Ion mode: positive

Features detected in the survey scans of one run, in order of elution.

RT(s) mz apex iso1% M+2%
1026 667.676 6.6e1 - -
1026 691.656 5.8e1 - -
1027 532.531 3.1e1 - -
1027 615.549 8.0e1 - -
1027 670.612 7.5e1 - -
1027 734.767 6.9e1 - -
1027 146.983 4.8e1 - -
1028 693.666 5.9e1 - -
1028 539.531 8.9e1 - -
1028 506.455 7.5e1 - -
1028 717.689 3.6e1 - -
1028 706.514 3.5e1 - -
1029 715.668 4.5e1 - -
1029 719.680 3.7e1 - -
1029 641.593 6.1e1 - -
1029 713.628 3.0e1 - -
1030 144.981 8.3e1 - -
1030 498.500 8.1e1 - -
1030 545.451 4.8e1 - -
1030 129.986 4.6e1 - -
1030 663.659 8.2e1 - -
1031 509.473 4.5e1 - -
1032 547.479 6.4e1 - -
1033 551.524 9.0e1 - -
1033 1083.731 3.1e1 - -
1033 686.673 7.9e1 - -
1033 945.812 3.4e1 - -
1034 438.395 2.5e1 - -
1035 482.464 6.5e1 - -
1035 476.403 2.3e1 - -
1036 679.665 7.9e1 - -
1036 535.479 6.6e1 - -
1036 708.697 4.8e1 - -
1036 742.756 3.0e1 - -
1036 546.488 9.1e1 - -
1037 694.687 5.8e1 - -
1037 186.144 2.0e1 - -
1037 575.402 4.0e1 - -
1037 1042.814 3.3e1 - -
1038 498.493 7.7e1 - -
1038 558.507 7.5e1 - -
1038 673.869 4.2e1 - -
1038 517.426 3.8e1 - -
1039 541.539 5.7e1 - -
1039 1042.799 3.8e1 - -
1039 486.486 3.4e1 - -
1039 645.615 7.3e1 - -
1039 701.659 6.1e1 - -
1039 401.928 5.2e1 - -
1039 1006.783 4.0e1 - -
1040 549.516 8.7e1 - -
1040 511.490 6.0e1 - -
1041 643.576 6.5e1 - -
1041 469.425 3.7e1 - -
1041 466.421 3.5e1 - -
1042 498.491 7.3e1 - -
1042 513.507 4.3e1 - -
1042 802.757 4.3e1 - -
1042 740.810 2.7e1 - -
1043 531.426 7.9e1 - -
1043 657.584 6.2e1 - -
1043 484.488 5.6e1 - -
1043 586.528 9.4e1 - -
1043 537.913 5.5e1 - -
1043 495.439 2.6e1 - -
1044 583.577 7.7e1 - -
1044 841.813 2.5e1 - -
1044 777.524 2.3e1 - -
1045 496.476 9.2e1 - -
1045 665.633 8.4e1 - -
1045 686.440 5.2e1 - -
1045 743.677 2.7e1 - -
1046 673.622 7.1e1 - -
1046 494.458 6.2e1 - -
1046 547.505 5.7e1 - -
1046 698.648 8.4e1 - -
1046 129.988 3.3e1 - -
1047 537.519 7.7e1 - -
1047 525.506 7.3e1 - -
1047 535.468 5.0e1 - -
1047 709.702 3.3e1 - -
1047 528.548 6.0e1 - -
1047 717.676 5.2e1 - -
1048 670.628 9.4e1 - -
1048 483.447 3.1e1 - -
1048 515.409 2.6e1 - -
1050 670.608 8.4e1 - -
1050 706.707 9.3e1 - -
1050 766.713 2.2e1 - -
1051 691.665 8.1e1 - -
1051 544.479 6.0e1 - -
1051 717.664 3.6e1 - -
1051 542.563 6.8e1 - -
1051 545.461 6.2e1 - -
1051 671.606 4.9e1 - -
1051 495.444 3.4e1 - -
1051 355.278 3.2e1 - -
1052 508.477 9.2e1 - -
1052 572.474 4.4e1 - -
1052 519.447 4.4e1 - -
